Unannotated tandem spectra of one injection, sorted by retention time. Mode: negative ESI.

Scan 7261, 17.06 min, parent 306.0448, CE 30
76.0360 4
83.0705 4
112.9851 4
130.0156 11
131.0126 16
140.0502 4
154.9919 5
173.0274 14
174.0228 91
175.0198 100
181.0066 4
188.9851 4
217.0335 8
218.0286 5
220.9836 8
234.1850 16
244.0263 11
244.9837 9
247.0000 5
261.0403 4
262.0388 20
263.0319 7
264.9890 5
266.9835 20
270.2246 4
287.0403 15
288.0347 58
289.0294 16

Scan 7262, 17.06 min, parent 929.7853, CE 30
71.9011 3
88.0203 2
199.0655 3
201.0651 2
289.2579 2
449.0898 2
489.3800 18
794.2227 3
818.7674 3
883.7773 100
884.7762 36

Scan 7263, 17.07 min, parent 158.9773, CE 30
54.0139 2
70.9971 3
86.9923 9
92.9941 5
97.0647 6
102.9870 19
107.0615 3
114.9877 23
116.9265 9
130.0156 42
131.0126 100
131.9838 10
144.9990 4
149.8854 2

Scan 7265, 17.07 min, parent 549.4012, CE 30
76.9382 11
149.1709 10
164.0115 12
384.9869 13
503.3938 100
504.3918 25
530.2396 12

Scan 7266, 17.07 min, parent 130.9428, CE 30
108.9016 21
115.9196 100
116.9193 19

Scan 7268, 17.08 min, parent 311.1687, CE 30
69.9112 1
174.9561 1
183.0118 1
311.1703 100

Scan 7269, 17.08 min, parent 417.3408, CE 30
94.9791 16
149.0255 100
182.9884 14
208.9508 15
213.9907 13
248.9929 22
272.9971 22
345.2443 35
356.9803 19
376.9888 27
396.9891 23

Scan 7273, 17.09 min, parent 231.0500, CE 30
72.8796 2
86.0087 3
87.0054 6
99.9237 3
100.0251 3
101.0212 2
115.9197 4
130.9913 3
139.9763 2
151.0056 2
167.0311 3
182.9860 4
190.9920 7
210.9998 7
214.0352 2
231.0489 100

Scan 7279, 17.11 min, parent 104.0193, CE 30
53.0969 31
70.4320 100
82.1511 26
92.7750 27

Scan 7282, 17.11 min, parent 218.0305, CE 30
86.0088 3
87.0053 5
88.0077 1
99.9246 1
115.9196 1
129.0188 1
135.0045 1
144.0321 3
145.0287 2
171.0307 1
172.0279 8
173.0230 10
178.9909 1
198.9989 1
200.0198 2
201.0164 1
218.0315 100

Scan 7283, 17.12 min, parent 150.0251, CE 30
68.9944 4
78.0139 4
90.9323 4
92.9269 11
102.9990 5
104.0198 68
105.0161 100
110.0357 4
130.0156 14
131.0125 19

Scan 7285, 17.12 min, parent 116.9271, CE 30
88.8851 1
99.9245 17
100.9240 3
116.9277 100

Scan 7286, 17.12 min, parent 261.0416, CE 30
90.9323 5
129.0201 26
130.0156 100
131.0126 60
146.9223 2
154.9919 1
216.0361 2
217.0334 18
218.0315 23
219.0275 4
220.9836 2
240.9888 2
242.0354 1
243.0312 11
244.0258 9
261.0399 11

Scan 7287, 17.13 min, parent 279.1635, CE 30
92.1233 1
96.9586 16
112.9840 2
128.1544 1
130.0170 1
130.9913 3
131.9435 1
143.8565 1
145.0073 2
146.0112 1
147.0070 3
192.9879 2
210.9998 1
218.0316 1
218.9875 1
228.7378 1
235.1910 5
238.9929 3
259.0002 3
261.0403 2
267.7018 1
279.1618 100

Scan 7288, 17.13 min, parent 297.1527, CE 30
112.9842 2
183.0095 1
198.7967 1
228.9874 1
236.9975 1
253.2160 1
256.9839 2
276.9890 2
297.1523 100

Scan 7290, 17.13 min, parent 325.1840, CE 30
72.0511 1
78.9716 1
128.9952 1
180.8981 1
183.0118 1
240.9924 1
244.9837 2
264.9890 2
284.9940 1
304.9816 4
325.1838 100

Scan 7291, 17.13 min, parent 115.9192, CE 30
73.0279 6
99.9246 88
115.9196 100

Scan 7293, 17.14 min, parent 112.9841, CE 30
52.1055 3
68.9945 100
107.4028 2
112.9840 8

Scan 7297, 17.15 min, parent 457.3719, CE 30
63.9006 1
72.8807 1
131.0155 2
135.0462 1
178.9682 1
189.0936 2
238.9964 1
295.2475 8
296.2507 1
311.1704 1
313.2585 20
314.2598 3
331.2692 20
332.2724 2
367.3071 10
370.9730 1
385.3165 53
386.3153 6
396.9890 1
416.9802 1
457.3719 100

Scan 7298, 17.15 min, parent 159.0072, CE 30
62.9875 3
68.9939 2
70.9971 5
86.9923 9
92.9941 8
97.0638 4
102.9871 19
113.0011 3
114.9879 33
115.9883 4
116.9268 12
130.0158 22
130.9829 100
131.9838 10
141.9270 5
144.9974 6
159.0070 30

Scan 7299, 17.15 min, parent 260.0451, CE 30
90.9324 6
102.9475 4
128.0238 4
129.0201 55
130.0156 100
131.0127 27
146.9375 6
147.9412 1
154.9919 4
174.9978 5
176.9931 1
192.9879 2
195.0048 2
215.0396 1
216.0390 9
217.0333 29
218.0321 9
220.9836 2
239.0139 1
240.9888 2
242.0348 8
243.0314 11
260.0463 8

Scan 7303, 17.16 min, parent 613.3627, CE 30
72.8796 1
112.9612 1
154.9461 100
155.9462 5
172.9562 4
276.7662 1
326.0253 1
498.9035 2
509.2833 2
549.3520 5
567.3563 13
568.3580 4

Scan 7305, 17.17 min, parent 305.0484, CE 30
74.0115 3
88.0704 3
130.0156 15
131.0126 7
153.1292 5
154.9919 9
173.0278 32
174.0228 100
175.0199 42
181.0066 7
201.0137 10
214.8334 4
216.9880 12
220.9836 10
224.9977 8
234.1845 26
243.0278 6
244.0263 7
244.9845 24
261.0403 8
262.0393 15
264.9880 19
284.9986 6
286.0420 7
287.0363 43
288.0349 35

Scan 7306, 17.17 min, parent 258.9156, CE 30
59.0126 3
102.9474 37
128.0238 9
129.0201 57
130.0155 39
131.0126 3
145.9409 6
146.9376 100
154.9916 18
174.9978 34
190.9269 4
192.9879 4
195.0048 8
216.0390 13
217.0330 11
218.9875 5
230.9855 5
238.9929 7
241.0385 4
242.0355 9

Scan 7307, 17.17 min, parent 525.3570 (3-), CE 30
115.1587 47
136.4866 45
174.6777 50
182.0482 60
286.2072 54
445.0016 55
457.3720 100
464.9897 58
484.9854 64

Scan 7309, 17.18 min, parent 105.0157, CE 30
52.4097 94
58.3708 82
72.0116 100
77.8866 75

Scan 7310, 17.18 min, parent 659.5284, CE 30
51.3646 45
51.5295 41
52.7707 36
53.9729 39
57.2210 42
70.7735 100
150.8789 46
318.7025 47

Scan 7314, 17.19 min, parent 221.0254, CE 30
58.9933 13
72.8784 6
88.0077 8
89.0037 100
99.0072 6
103.9183 14
115.9197 9
130.0170 12
131.0126 60
134.1162 7
145.0272 14
147.9259 7
154.9919 22
157.0063 12
174.0226 25
175.0193 80
176.0189 16
178.1219 7
180.9904 9
186.9805 7
190.0194 11
191.0148 30
192.9879 8
201.0137 9
221.0267 53

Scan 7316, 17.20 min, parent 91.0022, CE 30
58.3873 11
68.7245 11
69.5286 100

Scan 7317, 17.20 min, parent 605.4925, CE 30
72.8784 100
183.5626 73
340.9346 83
531.8181 75

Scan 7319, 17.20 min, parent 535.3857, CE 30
94.9792 20
122.9737 4
137.9656 2
252.0771 2
279.8665 2
289.1133 2
412.0177 2
489.3810 100
490.3788 22

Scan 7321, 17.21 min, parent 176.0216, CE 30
86.0087 4
92.9940 40
104.8744 4
113.0009 34
118.9651 11
130.0156 5
131.0126 8
144.0318 4
145.0272 4
146.0112 4
146.9597 100
154.9919 5
156.9913 4
160.9762 13
176.0211 13

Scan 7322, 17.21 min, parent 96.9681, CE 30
63.6157 2
78.9577 100
79.9559 3

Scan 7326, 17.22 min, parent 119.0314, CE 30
60.0486 94
65.6595 98
68.1473 100
69.0521 99
78.7060 91

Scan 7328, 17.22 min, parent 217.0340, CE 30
86.0088 5
87.0053 5
99.9246 2
115.9196 1
116.9277 1
130.0156 1
134.0986 1
143.0352 2
144.0322 6
150.1102 1
152.9963 2
159.9429 1
171.0314 5
172.0260 14
176.9953 1
197.0011 2
199.0228 2
200.0199 3
217.0335 100

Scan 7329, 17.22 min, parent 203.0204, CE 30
116.9936 1
129.0202 5
130.0157 17
148.0266 1
157.0138 31
158.0113 100
159.9545 2
182.9860 4

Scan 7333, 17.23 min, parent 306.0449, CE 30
128.9952 5
130.0156 13
131.0126 18
173.0274 13
174.0224 89
175.0194 100
201.0137 5
216.9880 12
220.9836 7
226.9924 6
234.1852 22
244.0263 11
244.9837 10
262.0393 12
263.0359 8
264.9890 11
266.9837 30
287.0403 18
288.0346 71
289.0282 23

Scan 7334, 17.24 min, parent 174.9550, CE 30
56.9502 1
90.0456 1
111.0055 2
116.9265 4
118.9652 8
130.0156 2
132.9803 1
135.0060 1
146.9596 100
147.9634 1
154.9917 7
160.9762 11
174.9561 12

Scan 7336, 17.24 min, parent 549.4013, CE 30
108.9944 10
235.0508 12
364.9809 9
384.9869 8
488.9810 8
503.3957 100
504.4026 19
529.0026 9

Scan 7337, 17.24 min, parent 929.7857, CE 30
454.1144 1
471.3697 2
489.3812 16
490.3788 3
587.2460 2
598.8201 1
746.5491 1
883.7765 100
884.7751 41

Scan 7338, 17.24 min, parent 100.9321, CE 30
53.8565 100
58.6590 77
63.6851 85
84.2228 75
85.7159 84

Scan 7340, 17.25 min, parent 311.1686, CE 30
183.0118 1
311.1703 100

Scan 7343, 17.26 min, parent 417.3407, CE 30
94.9791 22
113.0227 11
128.9465 11
149.0258 100
228.9874 11
293.0036 15
295.9269 10
296.9775 10
311.1704 10
337.0866 11
345.2443 23
345.6523 11
356.9803 23
376.9888 19
388.4492 11

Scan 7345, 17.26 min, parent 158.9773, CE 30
70.9971 4
86.9923 5
91.0187 3
92.9941 5
95.0098 3
97.0647 3
102.9870 14
113.0022 3
114.9878 25
116.9266 11
130.0157 36
131.0127 100
131.9838 8
141.9270 3
144.9974 3

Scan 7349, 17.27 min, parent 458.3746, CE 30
86.0609 2
131.0155 2
135.0462 4
189.0936 3
233.7811 2
295.2489 16
296.2458 5
313.2588 36
314.2611 11
315.2553 3
331.2695 39
332.2723 13
367.3060 15
368.3036 7
385.3166 100
386.3155 49
387.3189 7
458.3757 99

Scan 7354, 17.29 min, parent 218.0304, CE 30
72.0424 1
86.0086 3
87.0053 5
88.0077 1
89.0036 1
99.9246 1
115.9196 1
130.0170 1
135.0060 1
144.0317 3
145.0274 3
171.0307 1
172.0258 9
173.0230 11
174.9671 1
178.9909 1
198.9802 1
200.0205 2
201.0164 2
218.0315 100

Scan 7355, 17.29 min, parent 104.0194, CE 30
52.9263 39
55.8407 43
70.4303 100

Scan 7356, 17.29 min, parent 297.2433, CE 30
59.0122 1
68.9944 1
70.9257 2
97.0646 3
112.9840 2
113.0957 1
183.0095 1
183.1387 1
199.1694 1
216.9910 1
236.9975 1
253.2541 5
256.9822 2
276.9890 2
279.2328 5
280.2355 1
297.2445 100

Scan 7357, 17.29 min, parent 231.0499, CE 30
72.8790 3
84.0961 3
86.0087 6
87.0046 4
99.9246 9
102.0039 3
115.9197 4
127.0185 3
130.9913 4
163.0377 3
170.9862 5
182.9860 4
190.9920 8
191.9949 3
210.9998 8
231.0487 100

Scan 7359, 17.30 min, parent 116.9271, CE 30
73.0279 1
99.9247 17
100.9240 3
116.9277 100

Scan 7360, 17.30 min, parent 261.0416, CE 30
90.9322 6
129.0201 26
130.0156 100
131.0126 56
146.9223 3
216.0361 2
217.0333 16
218.0314 23
219.0272 3
220.9836 2
240.9888 1
242.0355 2
243.0313 10
244.0259 8
261.0400 9

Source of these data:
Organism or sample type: Homo sapiens
Instrument: Agilent 6545 QTOF
Sample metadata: strain: MDA-MB-231; material: breast cancer cells; extract: 80% methanol; genotype: control (empty vector); chromatography: Reversed phase; Agilent InfityLab Poroshell 120 SB-C18 (100 x 2.1mm, 2.7um)
Data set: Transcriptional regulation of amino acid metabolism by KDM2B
